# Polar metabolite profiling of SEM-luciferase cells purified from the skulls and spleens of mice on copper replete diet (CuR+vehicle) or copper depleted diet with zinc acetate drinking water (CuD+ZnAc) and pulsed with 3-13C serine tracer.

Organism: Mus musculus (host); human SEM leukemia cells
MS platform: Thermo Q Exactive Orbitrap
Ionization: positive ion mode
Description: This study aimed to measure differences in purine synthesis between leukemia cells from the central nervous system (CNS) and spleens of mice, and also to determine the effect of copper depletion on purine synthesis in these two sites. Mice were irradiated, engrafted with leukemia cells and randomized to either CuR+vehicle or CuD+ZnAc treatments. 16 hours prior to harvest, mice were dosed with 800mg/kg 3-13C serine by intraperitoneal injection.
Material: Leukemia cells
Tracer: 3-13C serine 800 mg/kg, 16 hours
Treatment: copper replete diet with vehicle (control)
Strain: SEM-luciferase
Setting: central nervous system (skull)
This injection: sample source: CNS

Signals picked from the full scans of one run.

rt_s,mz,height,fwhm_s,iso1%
618,261.063,1.1e5,27,-
618,219.002,1.0e5,10,-
618,260.178,9.2e4,23,-
618,242.061,8.9e4,8,-
618,146.164,7.5e4,9,-
619,389.061,1.5e5,13,-
619,330.250,1.1e5,89,-
619,432.362,1.0e5,22,-
619,100.075,1.0e5,16,-
619,102.091,1.0e5,22,-
619,242.207,8.8e4,14,-
619,186.112,8.4e4,15,-
620,273.029,3.1e5,12,-
620,189.195,1.2e5,157,-
620,234.072,1.1e5,21,-
620,313.018,9.5e4,6,-
620,457.294,9.1e4,14,-
621,210.059,5.6e5,14,-
621,350.055,4.5e5,46,-
621,363.075,2.9e5,66,-
621,313.055,2.4e5,19,-
621,348.039,2.4e5,10,-
621,303.036,2.4e5,34,-
621,349.071,1.8e5,17,-
621,331.063,1.4e5,25,-
621,305.039,1.4e5,35,-
621,810.569,1.4e5,47,-
621,216.193,1.1e5,78,-
621,142.158,8.5e4,19,-
621,118.081,7.8e4,8,-
623,252.987,8.2e5,13,-
623,181.008,4.8e5,13,-
623,231.007,4.3e5,10,-
623,393.990,1.7e5,9,-
623,340.071,1.5e5,29,-
623,378.084,1.3e5,47,-
623,244.148,9.5e4,14,-
623,238.085,9.0e4,6,-
623,390.045,8.7e4,13,-
623,155.044,8.6e4,17,-
623,283.181,8.4e4,31,-
623,421.313,8.1e4,13,-
624,268.959,1.3e5,15,-
625,186.148,1.2e5,42,-
625,245.059,8.6e4,13,-
626,365.064,5.8e5,23,-
626,89.115,3.0e5,113,-
626,333.031,2.3e5,58,-
626,303.071,2.3e5,15,-
626,610.992,1.8e5,10,-
626,319.050,1.4e5,13,-
626,295.142,1.1e5,57,-
626,730.030,1.1e5,6,-
626,403.063,9.7e4,15,-
626,324.276,8.2e4,9,-
627,489.332,1.2e5,85,-
627,288.058,8.9e4,12,-
628,267.188,1.3e5,36,-
628,210.074,1.1e5,8,-
628,226.052,1.1e5,10,-
628,354.971,1.0e5,16,-
629,708.048,3.4e5,12,-
629,551.934,1.4e5,28,-
629,670.969,1.4e5,20,-
629,258.053,1.0e5,13,-
629,267.076,1.0e5,7,-
629,130.086,9.8e4,17,-
629,142.141,9.5e4,13,-
629,155.081,9.5e4,10,-
629,461.181,9.4e4,32,-
629,258.162,8.1e4,14,-
631,567.028,5.9e5,13,18
631,292.972,1.3e5,13,-
631,604.983,1.2e5,10,-
631,248.070,1.1e5,14,-
631,226.068,1.1e5,52,-
632,737.961,4.1e5,14,38
632,136.112,1.5e5,88,-
632,150.127,1.3e5,201,-
632,370.313,1.2e5,45,-
632,172.188,1.2e5,135,-
632,228.118,8.9e4,29,-
633,191.065,2.6e5,24,-
633,97.026,2.2e5,18,-
633,194.084,1.4e5,54,-
633,174.075,1.2e5,76,-
633,725.892,8.6e4,8,-
634,291.120,9.1e5,14,-
634,648.988,8.2e5,16,24
634,627.915,6.0e5,16,44
634,524.996,4.4e5,14,-
634,97.028,3.8e5,20,-
634,563.888,1.2e5,13,-
634,142.049,1.1e5,17,-
634,345.065,8.9e4,23,-
635,419.014,5.4e5,14,-
635,551.918,4.5e5,14,36
635,545.925,4.4e5,15,-
635,164.066,3.7e5,16,-
635,449.993,3.0e5,30,-
